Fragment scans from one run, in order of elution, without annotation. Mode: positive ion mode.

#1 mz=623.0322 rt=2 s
331.9537 137; 351.9600 108; 393.9706 240; 413.9749 150; 415.9702 150; 455.9869 237; 457.9809 81; 475.9946 257; 477.9899 452; 478.9851 68; 540.0051 968; 541.0087 133; 558.0168 388; 623.0330 999

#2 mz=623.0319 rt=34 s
289.9437 80; 290.9294 53; 331.9551 118; 351.9610 99; 393.9705 221; 413.9773 168; 415.9712 150; 455.9874 213; 475.9915 190; 477.9882 370; 540.0066 999; 541.0062 106; 558.0159 327; 623.0338 906

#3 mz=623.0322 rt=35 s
289.9420 78; 331.9535 107; 351.9583 91; 393.9691 233; 413.9711 142; 415.9723 131; 455.9868 204; 457.9820 63; 475.9926 227; 477.9890 381; 540.0056 999; 541.0092 115; 558.0190 319; 623.0327 977

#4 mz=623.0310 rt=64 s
289.9435 101; 331.9514 107; 351.9606 110; 393.9697 229; 413.9763 155; 415.9754 159; 455.9879 228; 457.9815 81; 475.9906 258; 477.9895 366; 540.0068 999; 541.0095 117; 558.0181 352; 623.0316 984

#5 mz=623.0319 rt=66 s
289.9413 64; 331.9540 137; 351.9559 87; 393.9692 241; 413.9775 152; 415.9710 137; 455.9875 207; 457.9785 67; 475.9933 255; 477.9892 381; 540.0057 999; 541.0096 115; 558.0158 310; 623.0309 848

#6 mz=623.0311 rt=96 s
289.9430 72; 331.9533 123; 351.9584 95; 393.9701 227; 413.9752 146; 415.9714 150; 455.9875 200; 457.9799 69; 475.9925 231; 477.9881 399; 540.0068 999; 541.0073 115; 558.0147 318; 623.0312 847

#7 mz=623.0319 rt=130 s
289.9408 79; 331.9525 108; 351.9609 112; 393.9701 216; 413.9740 157; 415.9748 133; 455.9854 212; 457.9811 63; 475.9931 245; 477.9896 426; 540.0058 999; 541.0087 111; 558.0160 331; 623.0305 961

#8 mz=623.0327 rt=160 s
289.9417 63; 331.9506 116; 351.9597 74; 393.9684 207; 413.9747 135; 415.9727 127; 455.9857 187; 457.9872 71; 475.9931 216; 477.9893 403; 540.0059 939; 541.0103 123; 558.0187 369; 623.0304 999

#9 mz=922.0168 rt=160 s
104.1122 12; 279.0982 12; 301.0710 241; 302.0755 44; 302.1572 11; 303.0687 31; 677.9631 14; 789.9933 29; 922.0130 999

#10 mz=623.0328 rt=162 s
331.9529 107; 351.9576 94; 353.9545 63; 393.9678 216; 413.9767 139; 415.9719 150; 455.9866 201; 457.9826 70; 475.9919 218; 477.9881 379; 540.0062 999; 541.0126 115; 558.0181 344; 623.0317 938

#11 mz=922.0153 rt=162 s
265.9543 8; 301.0024 15; 301.0695 175; 301.1370 18; 302.0767 28; 303.0552 14; 368.0637 7; 565.9684 9; 572.8647 10; 622.0247 9; 677.9792 28; 789.9954 33; 922.0132 999

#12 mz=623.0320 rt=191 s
289.9419 71; 331.9530 150; 351.9575 102; 393.9717 242; 413.9778 179; 415.9726 147; 455.9857 204; 457.9849 83; 475.9953 263; 477.9886 387; 540.0078 999; 541.0090 125; 558.0166 330; 623.0317 938

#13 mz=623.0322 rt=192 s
289.9430 95; 331.9527 115; 351.9585 92; 393.9714 234; 413.9750 160; 415.9718 150; 455.9880 190; 457.9823 74; 475.9951 243; 477.9895 445; 540.0049 999; 541.0087 135; 558.0184 369; 623.0312 935

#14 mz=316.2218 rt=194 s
166.1201 141; 184.1334 368; 210.1489 299; 211.1332 145; 223.1428 214; 241.1580 367; 242.1557 132; 248.1749 369; 266.1813 209; 282.1770 258; 284.1944 999; 285.2012 225; 314.2055 266; 316.2210 579

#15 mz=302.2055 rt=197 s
113.0714 87; 132.0762 115; 138.1291 109; 139.1091 144; 141.0659 380; 142.0678 66; 168.0725 79; 184.0765 71; 206.1657 337; 227.1398 123; 252.1729 183; 270.1794 999; 271.1843 184; 302.2076 267

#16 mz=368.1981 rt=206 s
95.0613 98; 104.0754 88; 104.1026 88; 115.0759 72; 120.0807 60; 125.0023 94; 155.0097 67; 168.0740 224; 184.0718 999; 185.0812 67; 186.0788 60; 258.1099 70; 336.1956 164; 366.1949 116

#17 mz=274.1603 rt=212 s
104.0796 93; 104.1044 244; 122.0713 93; 125.0014 146; 136.0858 97; 165.0905 71; 179.1286 188; 184.0715 999; 206.1427 68; 220.1696 126; 230.1193 68; 230.1749 79; 240.1689 71; 262.2076 175

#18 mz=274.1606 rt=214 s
98.9887 59; 104.1064 288; 107.0898 57; 124.9993 234; 170.1527 82; 184.0426 105; 184.0740 999; 185.0716 73; 220.1423 61; 220.1696 153; 230.1467 60; 262.1969 80; 262.2197 74; 272.1411 48

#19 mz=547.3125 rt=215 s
104.1041 306; 114.0578 74; 184.0744 999; 185.0760 85; 211.0983 81; 224.1270 76; 304.0945 73; 308.1722 84; 308.2155 150; 364.2448 179; 470.1857 108; 488.1359 92; 488.2439 426; 547.3068 77

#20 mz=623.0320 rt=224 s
289.9436 92; 331.9519 127; 351.9595 97; 393.9710 221; 413.9756 171; 415.9711 152; 455.9876 202; 457.9871 75; 475.9937 223; 477.9875 391; 540.0058 999; 541.0071 134; 558.0160 344; 623.0316 922

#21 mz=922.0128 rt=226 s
104.1067 19; 247.9347 9; 299.1428 12; 302.1463 9; 382.2884 10; 560.2596 13; 677.8954 11; 677.9726 22; 678.9889 11; 789.7795 10; 789.9995 18; 791.0007 10; 792.0047 10; 922.0164 999

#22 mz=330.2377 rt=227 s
105.0698 73; 166.1217 103; 184.1325 168; 192.1381 71; 193.1207 89; 198.1495 72; 216.1593 136; 223.1420 159; 248.1751 103; 255.1683 203; 280.1995 249; 298.2134 999; 299.2137 175; 330.2336 432

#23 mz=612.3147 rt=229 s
104.0680 115; 104.1073 212; 137.0451 96; 148.0024 423; 173.9845 93; 184.0722 999; 204.0137 120; 371.2560 84; 389.2759 114; 407.2788 84; 522.2688 100; 540.2805 466; 541.2029 84; 558.2867 157

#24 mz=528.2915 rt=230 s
155.0076 240; 173.1157 242; 184.0673 163; 196.1332 239; 227.1280 212; 229.1424 999; 230.1424 166; 269.1690 433; 270.1723 142; 277.2184 266; 309.1011 139; 351.2537 357; 352.1537 204; 369.2628 193

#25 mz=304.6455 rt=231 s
104.1083 210; 125.0000 146; 162.9454 78; 181.0244 100; 184.0736 999; 215.0966 138; 216.9722 145; 228.9752 79; 240.1013 150; 247.0885 130; 254.9998 90; 258.0451 101; 269.1083 107; 287.1149 239

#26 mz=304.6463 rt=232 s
104.1069 317; 124.9989 75; 137.0455 70; 153.0851 71; 184.0723 999; 185.0752 154; 216.9830 272; 240.0986 317; 247.0849 114; 266.0932 64; 272.9954 63; 279.1096 74; 287.1183 301; 288.1202 75

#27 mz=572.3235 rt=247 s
104.1090 116; 126.0229 131; 161.1255 75; 184.0724 999; 197.1247 78; 281.1965 68; 375.2765 76; 381.2816 74; 412.2030 74; 518.2614 106; 536.2853 73; 536.3085 95; 537.3010 99; 570.2388 68

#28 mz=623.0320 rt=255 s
289.9440 68; 331.9529 112; 351.9591 78; 373.9630 49; 393.9706 238; 413.9749 135; 415.9730 137; 455.9866 200; 475.9949 201; 477.9880 372; 540.0052 999; 541.0085 120; 558.0171 300; 623.0307 920

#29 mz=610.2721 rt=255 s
184.0726 56; 238.0049 30; 256.0149 242; 274.0231 41; 554.2291 50; 558.2869 26; 572.2603 87; 573.2626 34; 574.2510 22; 576.3002 24; 592.2568 29; 594.2965 19; 608.2336 23; 610.2708 999

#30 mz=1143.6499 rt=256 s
518.2966 59; 519.2972 44; 536.3004 224; 537.3074 90; 554.3167 271; 555.3235 142; 572.3255 999; 573.3287 290; 574.3328 121

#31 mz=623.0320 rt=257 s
289.9437 67; 331.9531 107; 351.9611 96; 393.9695 204; 413.9759 155; 415.9687 140; 455.9850 175; 475.9944 189; 477.9892 349; 478.9898 68; 540.0057 999; 541.0040 103; 558.0169 271; 623.0331 905

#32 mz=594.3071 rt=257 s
148.0032 999; 184.0714 319; 204.0303 316; 389.2752 269; 407.2880 205; 425.2982 375; 433.2686 157; 540.2764 181; 541.2717 130; 558.2885 482; 559.2937 252; 572.2620 170; 576.2905 432; 594.3065 371

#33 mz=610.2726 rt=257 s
184.0701 258; 256.0171 242; 516.1844 85; 554.2150 165; 554.2624 176; 555.2532 78; 558.2787 94; 570.2281 78; 572.2515 220; 574.2545 70; 595.3002 77; 607.3127 94; 608.2580 89; 610.2725 999

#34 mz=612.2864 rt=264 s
104.1028 22; 148.0034 52; 184.0736 71; 256.0164 63; 556.2496 23; 558.2859 112; 559.2745 26; 576.2679 34; 594.2328 46; 594.2824 89; 595.2726 37; 596.2775 23; 610.2714 93; 612.2855 999

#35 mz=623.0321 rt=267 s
289.9416 55; 331.9520 98; 351.9608 71; 393.9700 202; 413.9762 130; 415.9719 115; 455.9861 194; 457.9822 61; 475.9940 216; 477.9892 365; 540.0065 899; 541.0102 103; 558.0178 315; 623.0314 999

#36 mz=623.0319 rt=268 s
289.9435 65; 331.9530 106; 351.9562 85; 393.9711 219; 413.9760 143; 415.9710 122; 455.9879 188; 457.9848 69; 475.9946 219; 477.9882 362; 540.0056 999; 541.0096 116; 558.0173 324; 623.0315 989

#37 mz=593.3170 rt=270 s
148.0027 195; 253.1943 225; 377.2804 105; 502.2970 411; 503.3000 149; 520.3071 999; 521.3099 347; 522.3109 113; 538.3163 199; 542.2895 574; 543.2954 112; 560.2997 384; 576.2687 120; 578.3123 338

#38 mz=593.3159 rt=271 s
126.0208 123; 148.0035 239; 253.1933 238; 502.2982 449; 503.2991 144; 520.3083 999; 521.3094 351; 522.3108 111; 524.2807 136; 538.3187 209; 542.2910 618; 560.3022 367; 576.2705 112; 578.3086 344

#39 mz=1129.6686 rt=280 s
502.2909 137; 520.3090 576; 521.3094 188; 522.3104 68; 538.3198 551; 539.3264 168; 540.3255 76; 556.3299 999; 557.3327 387; 558.3316 105; 574.3388 318; 575.3452 83; 578.3093 920; 579.3190 232

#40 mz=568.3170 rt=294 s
126.0204 165; 148.0040 297; 184.0731 119; 201.1597 116; 504.3130 393; 505.3183 132; 522.3215 612; 523.3237 189; 526.2917 124; 544.3063 999; 545.3098 309; 546.3015 112; 562.3202 369; 563.3099 139

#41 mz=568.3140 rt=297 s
126.0214 155; 148.0023 320; 184.0722 418; 201.1629 131; 215.1805 150; 236.0587 150; 504.3115 377; 505.3124 147; 522.3247 604; 523.3276 175; 526.2963 124; 544.3045 999; 545.3089 271; 562.3156 431

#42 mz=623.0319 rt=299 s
289.9432 78; 331.9528 146; 351.9600 89; 393.9699 275; 413.9742 152; 415.9725 168; 455.9862 212; 457.9833 61; 475.9933 237; 477.9893 429; 540.0056 999; 541.0101 116; 558.0166 340; 623.0311 926

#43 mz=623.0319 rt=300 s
289.9432 84; 331.9539 151; 351.9579 92; 393.9695 242; 413.9757 143; 415.9716 169; 455.9857 214; 457.9854 64; 475.9937 260; 477.9904 426; 540.0059 999; 541.0103 127; 558.0165 342; 623.0329 897

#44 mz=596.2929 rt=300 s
148.0034 33; 184.0754 14; 199.9915 41; 219.9948 30; 238.0094 17; 256.0155 158; 540.2619 34; 542.2941 16; 560.2795 40; 561.2756 17; 578.2796 162; 579.2835 48; 594.2765 54; 596.2929 999

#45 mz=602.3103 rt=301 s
169.9833 62; 184.0721 70; 226.0119 102; 260.0035 36; 341.2663 28; 560.2725 27; 566.2707 25; 566.3088 22; 567.2851 27; 584.3038 24; 596.2816 59; 599.2967 23; 600.2907 120; 602.3110 999

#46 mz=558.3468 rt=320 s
126.0215 566; 142.9355 260; 161.1359 199; 184.0717 999; 201.1631 296; 213.1565 236; 215.1786 409; 236.0643 196; 248.1000 181; 255.1984 305; 283.2406 198; 397.3042 189; 504.3215 320; 522.3177 387

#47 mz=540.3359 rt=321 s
126.0199 97; 175.1489 63; 184.0712 931; 201.1685 60; 215.1713 49; 243.2069 52; 379.2932 61; 439.3152 45; 441.3309 999; 442.3372 393; 443.3378 51; 459.3408 280; 460.3425 87; 504.3112 54

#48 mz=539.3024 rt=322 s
125.0018 41; 184.0723 806; 201.1558 47; 255.2125 40; 379.2924 73; 439.3167 162; 440.3232 54; 441.3328 999; 442.3270 192; 443.3450 83; 459.3497 151; 460.3457 56

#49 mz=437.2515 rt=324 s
113.0154 102; 129.0754 116; 135.1168 108; 149.0055 128; 184.0727 478; 193.0127 101; 203.1400 147; 220.0912 105; 226.0398 108; 227.9697 114; 263.0323 103; 303.0887 232; 364.2274 102; 437.2512 999

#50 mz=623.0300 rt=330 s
289.9424 88; 331.9544 101; 351.9641 65; 393.9712 228; 413.9787 122; 415.9688 151; 455.9847 178; 457.9818 59; 475.9941 213; 477.9905 393; 540.0076 957; 541.0087 112; 558.0176 353; 623.0306 999

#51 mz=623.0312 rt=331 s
289.9428 84; 331.9491 125; 351.9615 81; 393.9683 201; 413.9765 186; 415.9694 133; 455.9885 199; 457.9852 66; 475.9924 176; 477.9866 344; 540.0071 999; 541.0095 103; 558.0173 326; 623.0314 796

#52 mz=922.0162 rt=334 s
104.1054 33; 105.0961 29; 184.0724 104; 383.3403 33; 397.2313 25; 397.2534 40; 457.2318 33; 495.3380 30; 516.3087 29; 544.3351 46; 545.3145 29; 545.3660 55; 789.9837 45; 922.0135 999

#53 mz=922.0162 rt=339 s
184.0728 80; 255.0847 22; 381.2596 52; 415.3225 27; 446.2908 24; 473.3003 51; 473.3288 92; 474.3381 21; 503.2615 23; 516.2886 22; 586.3287 26; 677.9729 27; 789.9838 34; 922.0160 999

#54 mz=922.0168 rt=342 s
155.1039 25; 184.0736 174; 185.0719 26; 199.0348 25; 301.1342 27; 337.2727 26; 442.2615 26; 483.2510 73; 494.3334 25; 522.2779 32; 542.3263 50; 566.2676 25; 644.0095 36; 922.0112 999

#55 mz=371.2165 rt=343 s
118.0658 44; 122.0644 44; 124.9973 55; 145.1035 64; 149.0657 54; 171.1131 65; 184.0805 204; 185.1080 49; 225.0823 52; 319.9081 46; 323.2625 50; 334.3189 52; 360.2003 54; 371.2182 999

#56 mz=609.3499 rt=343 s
95.0806 55; 139.0858 78; 184.0722 405; 199.1104 329; 217.1179 969; 218.1224 98; 219.0565 114; 279.0760 90; 297.0827 999; 298.0830 121; 313.2762 267; 371.1055 56; 574.2377 64; 609.3495 301

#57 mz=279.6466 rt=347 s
104.1055 197; 124.9972 78; 131.0017 120; 149.0106 205; 163.0160 79; 167.0199 116; 181.0269 67; 184.0724 999; 190.9633 161; 216.9789 271; 228.9756 188; 240.0950 83; 246.9911 97; 258.0416 125

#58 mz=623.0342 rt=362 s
289.9451 77; 331.9501 113; 393.9701 266; 413.9774 156; 415.9712 169; 455.9870 209; 457.9838 108; 475.9983 266; 477.9886 411; 478.9804 73; 540.0063 999; 541.0067 111; 558.0132 301; 623.0293 929

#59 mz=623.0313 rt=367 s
184.0725 868; 289.9382 87; 331.9515 102; 351.9617 87; 393.9729 253; 413.9703 136; 415.9769 169; 455.9895 169; 475.9922 256; 477.9908 308; 540.0051 968; 541.0096 122; 558.0168 325; 623.0320 999

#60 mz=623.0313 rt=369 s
184.0731 576; 331.9484 110; 351.9547 75; 393.9721 199; 413.9750 158; 415.9727 160; 455.9868 225; 475.9973 192; 477.9888 400; 478.9880 83; 540.0062 999; 541.0096 88; 558.0181 318; 623.0340 997

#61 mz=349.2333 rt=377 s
121.0999 44; 122.0873 51; 125.0024 56; 127.1148 45; 165.1236 52; 171.0150 42; 184.0661 74; 213.9638 37; 235.1253 66; 264.2700 37; 265.1441 37; 285.2263 38; 304.2414 38; 349.2332 999

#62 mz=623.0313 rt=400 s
184.0712 104; 331.9492 126; 341.2987 97; 351.9610 92; 393.9682 267; 413.9689 164; 415.9696 125; 455.9854 186; 475.9894 196; 477.9879 319; 540.0035 835; 541.0057 113; 558.0143 298; 623.0312 999

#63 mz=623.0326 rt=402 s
184.0738 220; 327.2293 121; 331.9546 122; 351.9555 75; 393.9708 200; 413.9754 93; 415.9651 102; 455.9883 192; 475.9935 253; 477.9887 398; 540.0050 999; 541.0029 75; 558.0150 308; 623.0320 776

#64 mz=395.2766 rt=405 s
124.9980 157; 173.1133 68; 184.0741 735; 185.0810 40; 216.9787 47; 251.0650 44; 290.2084 64; 317.1898 105; 327.1994 58; 335.1953 67; 337.2054 86; 338.1955 51; 358.2296 37; 395.2741 999

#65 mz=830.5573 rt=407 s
146.9815 166; 184.0725 743; 185.0759 40; 625.5139 46; 645.4839 77; 647.4857 999; 648.4900 364; 649.4962 82; 771.3392 43; 771.4813 686; 772.4827 325; 773.4875 60; 828.5494 48; 830.5542 500

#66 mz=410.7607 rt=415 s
125.0007 129; 163.0127 236; 181.0266 126; 184.0541 250; 184.0741 569; 331.2024 123; 335.1767 126; 337.2065 502; 341.1760 148; 343.1339 107; 343.1870 999; 344.1993 216; 345.1953 159; 361.2032 452

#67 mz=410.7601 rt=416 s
125.0014 189; 163.0074 93; 184.0717 803; 185.0746 135; 216.9846 92; 335.1910 162; 337.1992 372; 339.2295 114; 343.1344 99; 343.1906 999; 344.2015 266; 355.2065 106; 361.2002 523; 362.2107 129

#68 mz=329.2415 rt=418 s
153.0718 84; 154.0620 70; 182.0253 60; 233.0377 192; 327.0762 177; 327.1595 108; 327.2284 945; 329.2414 999

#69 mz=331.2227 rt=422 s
98.9712 54; 129.0685 38; 133.0979 46; 161.1438 42; 176.1449 43; 190.1638 50; 196.8765 43; 231.1969 40; 253.2007 48; 274.0194 40; 316.2382 40; 329.1754 90; 329.2399 370; 331.2194 999

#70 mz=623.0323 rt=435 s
184.0722 197; 290.9294 99; 331.9501 143; 353.9542 127; 393.9712 209; 413.9785 175; 415.9680 169; 455.9869 200; 475.9863 199; 477.9845 414; 540.0083 936; 541.0085 128; 558.0175 306; 623.0297 999

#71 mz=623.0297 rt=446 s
287.9457 92; 331.9525 124; 351.9623 104; 393.9685 246; 413.9789 130; 415.9713 137; 455.9829 211; 457.9823 88; 475.9962 219; 477.9846 389; 540.0060 999; 541.0089 171; 558.0164 303; 623.0319 912

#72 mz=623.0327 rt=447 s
125.9906 93; 184.0742 272; 331.9537 140; 351.9549 96; 393.9681 208; 413.9738 177; 415.9721 102; 455.9854 193; 475.9945 230; 477.9904 411; 540.0071 999; 541.0170 97; 558.0191 424; 623.0336 940

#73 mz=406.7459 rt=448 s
124.9968 285; 163.0167 301; 181.0254 164; 184.0722 962; 264.2685 120; 290.2008 83; 333.1514 312; 334.1650 157; 335.1127 108; 335.1645 999; 336.1661 269; 347.1856 108; 351.1658 169; 353.1704 198

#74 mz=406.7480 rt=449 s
125.0002 173; 163.0151 320; 181.0261 125; 184.0738 809; 255.0682 139; 264.2681 89; 331.1304 105; 333.1556 195; 334.1532 142; 335.1183 140; 335.1642 999; 336.1684 148; 351.1565 159; 353.1842 103

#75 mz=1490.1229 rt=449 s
184.0717 999; 732.5579 466; 733.5634 259; 734.5637 62; 756.5524 65; 758.5688 511; 759.5779 327; 760.5780 88; 780.5569 221; 781.5724 59; 782.5443 66; 782.5891 58; 1488.1119 63; 1490.1305 308

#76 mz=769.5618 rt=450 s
146.9808 58; 184.0723 999; 185.0754 69; 597.4808 55; 625.5161 135; 626.5242 78; 627.5245 82; 721.4756 49; 758.5715 86; 759.5756 57

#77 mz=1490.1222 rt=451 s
184.0712 999; 185.0773 44; 730.5353 59; 732.5547 398; 733.5588 177; 734.5648 67; 758.5698 500; 759.5681 266; 760.5516 46; 780.5482 265; 781.5538 102; 782.5527 59; 1488.0492 41; 1490.1272 322

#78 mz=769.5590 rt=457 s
146.9812 84; 184.0726 999; 185.0762 76; 597.4879 59; 625.5163 136; 626.5165 71; 627.5341 61; 721.4771 71; 758.5718 114; 759.5672 47

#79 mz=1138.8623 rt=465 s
146.9819 107; 184.0721 170; 597.4845 143; 598.4907 72; 721.4811 278; 722.4761 120; 780.5515 999; 781.5556 430; 782.5587 125

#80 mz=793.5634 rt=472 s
146.9804 106; 184.0725 999; 185.0747 67; 597.4791 65; 623.5016 43; 651.5318 186; 652.5407 91; 721.4771 66; 747.4924 67; 780.5485 193; 781.5543 80

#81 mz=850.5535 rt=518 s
146.9804 908; 164.9911 70; 184.0723 469; 577.5181 337; 578.5092 114; 599.4070 71; 599.4957 609; 600.5109 205; 723.4894 478; 724.4813 164; 782.5679 999; 783.4720 93; 783.5759 460; 784.5866 229

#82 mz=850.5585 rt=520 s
146.9811 890; 184.0764 317; 577.5103 211; 599.4156 106; 599.4993 367; 600.4786 138; 600.5110 205; 723.4943 657; 724.4985 423; 780.5650 120; 782.5639 999; 783.5748 524; 784.5784 163; 789.5074 110

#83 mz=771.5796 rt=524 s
146.9813 50; 184.0728 999; 185.0735 64; 341.3020 63; 627.5385 191; 628.5368 107; 629.5425 45; 723.4951 55; 760.5883 75

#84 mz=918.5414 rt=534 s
146.9814 476; 184.0552 85; 184.0727 91; 577.5316 93; 578.5303 85; 599.4377 98; 599.4953 344; 600.5004 190; 723.4894 336; 724.4923 257; 782.4297 72; 782.5665 999; 783.5633 267; 784.5717 148

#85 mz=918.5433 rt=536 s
146.9803 949; 184.0722 129; 577.4981 159; 577.5296 210; 599.5024 395; 600.5074 239; 650.5295 93; 723.5048 601; 724.4977 217; 725.5024 94; 782.4644 191; 782.5634 999; 783.5837 538; 784.5631 135

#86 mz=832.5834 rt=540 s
146.9814 666; 184.0735 256; 341.3022 101; 489.2348 49; 627.5374 159; 628.5415 85; 649.5170 999; 650.5190 427; 651.5251 101; 773.5112 525; 774.5140 269; 775.5198 66; 832.5855 519

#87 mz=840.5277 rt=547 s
146.9802 464; 184.0724 999; 185.0745 101; 577.5092 118; 578.5245 41; 599.4982 205; 600.5052 80; 723.4861 246; 724.4912 103; 780.5542 44; 782.5649 363; 783.5428 141; 784.5745 60

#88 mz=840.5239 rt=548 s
146.9818 520; 184.0281 85; 184.0728 999; 185.0764 137; 577.5199 116; 599.5020 316; 600.4982 91; 723.4323 94; 723.4914 298; 724.4589 109; 724.4960 134; 782.5687 490; 783.5638 317; 784.5829 85

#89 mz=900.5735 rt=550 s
146.9825 999; 599.5065 249; 649.5081 561; 650.5100 464; 723.4836 303; 723.5106 319; 773.5124 646; 774.5170 239; 782.5653 443; 783.5793 248; 832.5804 899; 833.5268 215; 833.5870 464; 834.6011 208

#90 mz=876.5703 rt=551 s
146.9810 829; 184.0761 145; 603.5378 156; 625.5173 408; 626.5168 242; 627.5412 87; 749.5125 392; 750.5135 181; 782.5570 96; 806.5665 144; 807.5868 86; 808.5867 999; 809.5912 363; 810.5870 104

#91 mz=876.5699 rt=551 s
146.9819 999; 164.9927 118; 603.5305 181; 604.5306 101; 624.5083 117; 625.5155 507; 626.5211 147; 749.4963 486; 750.5118 264; 782.5505 133; 806.5732 116; 808.5823 882; 809.5872 339; 810.5970 141

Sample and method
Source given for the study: animalia
Instrument: maXis
Preparation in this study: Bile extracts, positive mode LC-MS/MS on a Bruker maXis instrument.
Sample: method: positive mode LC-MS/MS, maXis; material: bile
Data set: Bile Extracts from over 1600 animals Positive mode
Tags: Bile Acids, Animals, Bile Salts
Accession: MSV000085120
